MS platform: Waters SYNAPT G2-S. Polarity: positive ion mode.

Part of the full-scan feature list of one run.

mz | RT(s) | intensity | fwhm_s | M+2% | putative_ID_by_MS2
769.474 | 828 | 1.4e5 | 21 | 13 |
576.339 | 828 | 5.5e4 | 13 | - |
721.474 | 828 | 4.3e4 | 25 | 14 |
518.319 | 828 | 2.8e4 | 21 | - |
645.482 | 828 | 2.4e4 | 21 | - |
145.101 | 828 | 1.3e4 | 39 | - |
159.117 | 828 | 1.2e4 | 46 | - |
737.448 | 828 | 1.1e4 | 30 | 18 |
816.550 | 828 | 1.1e4 | 18 | - |
119.085 | 828 | 9.6e3 | 48 | - |
719.458 | 828 | 8.9e3 | 51 | - |
774.501 | 828 | 7.9e3 | 30 | - |
844.522 | 833 | 8.5e5 | 30 | 18 |
828.670 | 833 | 4.6e4 | 18 | - |
785.449 | 833 | 2.9e4 | 48 | - |
824.555 | 833 | 2.0e4 | 46 | - |
702.465 | 833 | 1.3e4 | 21 | - |
806.622 | 833 | 1.0e4 | 48 | - |
680.482 | 833 | 9.5e3 | 12 | - |
807.621 | 833 | 8.6e3 | 25 | - |
806.566 | 837 | 4.8e6 | 44 | 15 | PC 38:6, C46H80NO8P [M+H]+
832.581 | 837 | 5.5e5 | 43 | - | C48H82NO8P [M+H]+
796.471 | 837 | 1.5e4 | 30 | - |
706.497 | 837 | 1.2e4 | 12 | - |
790.523 | 841 | 5.6e4 | 12 | - |
510.389 | 841 | 2.7e4 | 30 | - |
748.510 | 841 | 1.1e4 | 12 | - |
813.508 | 841 | 1.0e4 | 30 | - |
538.384 | 846 | 1.1e5 | 30 | 5 | LPC 19:0, C27H56NO7P [M+H]+
762.503 | 846 | 8.3e4 | 18 | - |
816.537 | 846 | 3.0e4 | 26 | - |
621.484 | 846 | 2.7e4 | 18 | - |
784.487 | 846 | 2.6e4 | 18 | - |
838.518 | 846 | 1.1e4 | 30 | - |
283.263 | 849 | 1.1e4 | 18 | - |
520.373 | 849 | 8.1e3 | 25 | - |
610.180 | 849 | 8.1e3 | 23 | - |
792.550 | 854 | 5.8e4 | 30 | 26 |
651.531 | 854 | 1.8e4 | 21 | - |
802.587 | 854 | 1.4e4 | 18 | - |
678.467 | 854 | 1.0e4 | 30 | - |
704.484 | 854 | 9.4e3 | 25 | - |
826.532 | 858 | 5.7e5 | 21 | - |
778.533 | 858 | 3.3e5 | 55 | - |
800.517 | 858 | 1.0e5 | 18 | - | C44H76NNaO8P+
560.366 | 858 | 7.2e4 | 43 | - |
776.517 | 858 | 5.5e4 | 21 | - |
794.506 | 858 | 5.0e4 | 25 | - |
810.504 | 858 | 3.6e4 | 13 | - |
814.534 | 858 | 3.4e4 | 26 | - |
767.459 | 858 | 2.3e4 | 30 | - |
647.499 | 858 | 2.2e4 | 18 | - |
818.561 | 858 | 2.0e4 | 26 | - |
532.371 | 858 | 1.9e4 | 18 | - |
518.319 | 858 | 1.8e4 | 18 | - |
726.465 | 858 | 1.3e4 | 18 | - |
750.504 | 858 | 1.3e4 | 30 | - |
747.490 | 858 | 1.2e4 | 18 | - |
830.500 | 858 | 1.1e4 | 30 | - |
828.604 | 858 | 1.1e4 | 18 | - |
849.541 | 858 | 8.7e3 | 65 | - |
728.517 | 858 | 8.6e3 | 44 | - |
842.506 | 863 | 1.2e5 | 39 | - |
824.548 | 863 | 2.5e4 | 35 | - |
816.491 | 863 | 2.2e4 | 30 | - |
844.580 | 863 | 1.9e4 | 16 | - |
796.581 | 863 | 1.6e4 | 51 | - |
792.491 | 863 | 1.2e4 | 44 | - |
798.562 | 863 | 1.1e4 | 81 | - |
748.523 | 863 | 9.5e3 | 16 | - |
776.574 | 863 | 8.5e3 | 39 | - |
755.533 | 867 | 1.2e5 | 17 | - |
799.554 | 867 | 7.9e4 | 21 | - |
821.562 | 867 | 2.0e4 | 25 | - |
133.086 | 867 | 8.4e3 | 21 | - |
177.112 | 867 | 7.9e3 | 21 | - |
711.501 | 871 | 2.9e5 | 21 | - |
284.294 | 871 | 1.1e5 | 21 | - |
740.519 | 876 | 1.8e5 | 17 | 11 | C41H75NO8P+
599.500 | 876 | 7.8e4 | 17 | 10 |
762.501 | 876 | 7.7e4 | 17 | - |
754.534 | 876 | 6.5e4 | 95 | - |
778.475 | 876 | 2.4e4 | 14 | 22 |
774.559 | 876 | 1.2e4 | 51 | - |
793.490 | 876 | 1.0e4 | 30 | - |
794.603 | 876 | 8.2e3 | 47 | - |
766.535 | 879 | 1.9e5 | 21 | 12 |
744.551 | 879 | 6.7e4 | 34 | - | C41H79NO8P+
788.518 | 879 | 6.7e4 | 39 | - |
625.516 | 879 | 5.9e4 | 21 | 16 |
804.492 | 879 | 2.2e4 | 21 | - |
812.609 | 879 | 1.2e4 | 72 | - |
808.515 | 879 | 9.3e3 | 42 | - |
738.503 | 884 | 5.0e4 | 17 | - |
385.272 | 884 | 3.3e4 | 47 | 8 |
597.485 | 884 | 2.1e4 | 17 | - |
760.486 | 884 | 1.8e4 | 17 | - |
279.093 | 884 | 1.7e4 | 97 | - |
830.565 | 888 | 9.1e5 | 39 | - |
770.566 | 888 | 4.6e4 | 30 | - |
579.267 | 888 | 3.5e4 | 25 | - |
539.274 | 888 | 2.4e4 | 25 | - |
574.381 | 888 | 1.7e4 | 47 | - |
521.264 | 888 | 1.5e4 | 25 | - |
793.476 | 888 | 1.1e4 | 39 | - |
557.284 | 888 | 1.0e4 | 25 | - |
595.241 | 888 | 9.9e3 | 30 | - |
590.355 | 888 | 8.3e3 | 39 | - |
552.399 | 893 | 7.6e4 | 34 | 7 | LPC 20:0, C28H58NO7P [M+H]+
782.507 | 893 | 1.2e4 | 55 | - |
834.597 | 897 | 2.5e5 | 39 | 13 | C48H85NO8P+
782.566 | 900 | 3.8e6 | 30 | 14 |
804.548 | 900 | 1.6e6 | 30 | - |
808.581 | 900 | 7.9e5 | 39 | 13 |
820.522 | 900 | 5.4e5 | 39 | 19 |
846.535 | 900 | 1.0e5 | 51 | 25 |
745.474 | 900 | 4.6e4 | 30 | 14 |
790.558 | 900 | 2.3e4 | 51 | - |
761.448 | 900 | 1.8e4 | 42 | - |
812.536 | 900 | 1.2e4 | 69 | - |
771.489 | 900 | 8.8e3 | 30 | - |
772.577 | 900 | 7.9e3 | 65 | - |
434.234 | 905 | 1.2e4 | 21 | - |
782.619 | 905 | 9.0e3 | 30 | - |
663.451 | 909 | 1.6e6 | 18 | 9 | Tris(2,4-di-tert-butylphenyl)phosphate, C42H63O4P [M+H]+
607.388 | 909 | 2.1e5 | 18 | 8 |
701.406 | 909 | 1.7e5 | 18 | 15 |
685.432 | 909 | 1.5e5 | 18 | 12 |
495.263 | 909 | 9.4e4 | 18 | 6 |
551.326 | 909 | 7.0e4 | 18 | - |
738.502 | 909 | 5.1e4 | 30 | - |
439.201 | 909 | 4.5e4 | 18 | - |
622.437 | 909 | 2.5e4 | 35 | - |
383.139 | 909 | 2.2e4 | 18 | - |
597.485 | 909 | 2.0e4 | 18 | - |
327.077 | 909 | 1.9e4 | 18 | - |
760.485 | 909 | 1.9e4 | 26 | - |
786.500 | 909 | 1.4e4 | 39 | - |
708.508 | 909 | 1.0e4 | 18 | - |
578.410 | 914 | 1.0e5 | 18 | - |
764.518 | 914 | 3.9e4 | 42 | - |
768.548 | 914 | 1.3e4 | 44 | - |
838.554 | 914 | 1.3e4 | 56 | - |
714.503 | 914 | 1.1e4 | 14 | - |
573.484 | 914 | 8.0e3 | 18 | - |
624.503 | 914 | 7.8e3 | 56 | - |
791.556 | 918 | 2.7e5 | 18 | 12 |
769.544 | 918 | 1.7e5 | 18 | - |
814.569 | 918 | 6.0e4 | 30 | - |
788.542 | 918 | 3.0e4 | 30 | 21 |
824.533 | 918 | 1.4e4 | 26 | - |
337.273 | 918 | 1.3e4 | 47 | - |
133.086 | 918 | 1.1e4 | 18 | - |
221.138 | 918 | 1.1e4 | 14 | - |
793.496 | 918 | 1.1e4 | 18 | - |
177.112 | 918 | 1.0e4 | 14 | - |
473.264 | 918 | 1.0e4 | 26 | - |
746.562 | 918 | 1.0e4 | 60 | - |
807.569 | 923 | 3.8e5 | 26 | - |
747.530 | 923 | 5.9e4 | 12 | - |
716.518 | 923 | 5.4e4 | 16 | - |
742.533 | 923 | 3.7e4 | 21 | - |
575.500 | 923 | 3.2e4 | 16 | 12 |
818.566 | 923 | 2.7e4 | 26 | - |
820.579 | 923 | 2.1e4 | 51 | - |
849.504 | 923 | 2.0e4 | 76 | - |
736.484 | 923 | 1.9e4 | 12 | - |
831.495 | 923 | 1.8e4 | 86 | - |
601.515 | 923 | 1.7e4 | 16 | - |
531.267 | 923 | 1.4e4 | 25 | - |
780.498 | 923 | 1.3e4 | 21 | - |
754.475 | 923 | 1.1e4 | 16 | - |
810.516 | 923 | 1.1e4 | 51 | - |
828.547 | 927 | 2.1e5 | 25 | - | C46H80NO8P [M+Na]+
844.522 | 927 | 1.9e5 | 25 | - |
814.537 | 927 | 1.8e4 | 26 | - |
842.563 | 927 | 7.8e3 | 39 | - |
623.313 | 930 | 2.8e5 | 16 | 5 | C27H53NaO12P+
643.282 | 930 | 2.6e5 | 16 | - |
802.532 | 930 | 2.1e5 | 35 | - |
818.506 | 930 | 2.0e5 | 21 | - |
645.295 | 930 | 1.3e5 | 16 | 6 |
659.254 | 930 | 6.1e4 | 26 | - |
639.285 | 930 | 6.0e4 | 21 | 10 |
730.534 | 930 | 5.6e4 | 26 | - |
661.267 | 930 | 5.2e4 | 16 | - |
665.263 | 930 | 5.0e4 | 16 | - |
681.238 | 930 | 2.4e4 | 21 | - |
768.490 | 930 | 1.9e4 | 21 | - |
585.279 | 930 | 1.7e4 | 26 | - |
769.483 | 930 | 1.6e4 | 30 | - |
667.278 | 930 | 1.6e4 | 16 | - |
617.264 | 930 | 1.5e4 | 12 | - |
619.282 | 930 | 1.4e4 | 16 | - |
363.287 | 930 | 1.4e4 | 21 | - |
269.225 | 930 | 1.3e4 | 26 | - |
467.203 | 930 | 1.3e4 | 12 | - |
483.177 | 930 | 1.1e4 | 12 | - |
743.459 | 930 | 9.8e3 | 30 | - |
759.432 | 930 | 7.8e3 | 26 | - |
758.565 | 935 | 4.6e5 | 17 | 10 | C42H81NO8P+
341.304 | 935 | 2.0e5 | 21 | 3 |
756.549 | 935 | 1.8e5 | 17 | - |
796.522 | 935 | 1.6e5 | 17 | 16 |
603.290 | 935 | 1.5e5 | 26 | 14 |
732.550 | 935 | 1.4e5 | 21 | 9 |
565.311 | 935 | 1.1e5 | 21 | 6 |
313.273 | 935 | 9.4e4 | 21 | - |
583.321 | 935 | 8.6e4 | 25 | - |
595.282 | 935 | 8.5e4 | 17 | 6 |
778.532 | 935 | 7.3e4 | 21 | - |
794.506 | 935 | 5.8e4 | 17 | - |
770.505 | 935 | 4.6e4 | 21 | 22 |
537.279 | 935 | 4.5e4 | 17 | - |
361.272 | 935 | 4.3e4 | 26 | - |
621.298 | 935 | 4.3e4 | 30 | - |
555.289 | 935 | 3.1e4 | 21 | - |
752.516 | 935 | 2.3e4 | 21 | - |
808.507 | 935 | 2.0e4 | 17 | - |
830.496 | 935 | 1.2e4 | 26 | - |
836.533 | 935 | 1.0e4 | 44 | - |
703.569 | 935 | 9.6e3 | 30 | - |
849.538 | 935 | 9.4e3 | 21 | - |
701.555 | 935 | 9.1e3 | 21 | - |
155.011 | 935 | 8.7e3 | 25 | - |
421.269 | 935 | 8.1e3 | 21 | - |
317.062 | 935 | 8.0e3 | 21 | - |
287.236 | 935 | 7.9e3 | 26 | - |
526.311 | 939 | 3.0e4 | 22 | - |
548.293 | 939 | 1.8e4 | 22 | - |
508.300 | 939 | 1.6e4 | 17 | - |
570.278 | 939 | 1.6e4 | 26 | - |
546.279 | 939 | 1.3e4 | 17 | - |
546.349 | 939 | 1.2e4 | 21 | - |
645.332 | 939 | 8.9e3 | 21 | 26 |
106.050 | 939 | 8.1e3 | 17 | - |
339.288 | 944 | 2.7e4 | 26 | - |
563.294 | 944 | 1.6e4 | 26 | - |
581.305 | 944 | 1.5e4 | 26 | - |
637.265 | 944 | 1.3e4 | 12 | - |
814.272 | 957 | 1.1e4 | 12 | - |
808.844 | 957 | 1.1e4 | 16 | - |
814.404 | 957 | 1.0e4 | 21 | - |
808.892 | 960 | 1.2e4 | 16 | - |
808.692 | 960 | 9.9e3 | 16 | - |
113.964 | 965 | 9.9e3 | 24 | - |
218.867 | 974 | 9.2e3 | 20 | - |
246.862 | 977 | 4.5e4 | 20 | 7 |
318.791 | 977 | 1.4e4 | 20 | - |
202.872 | 977 | 8.1e3 | 17 | - |
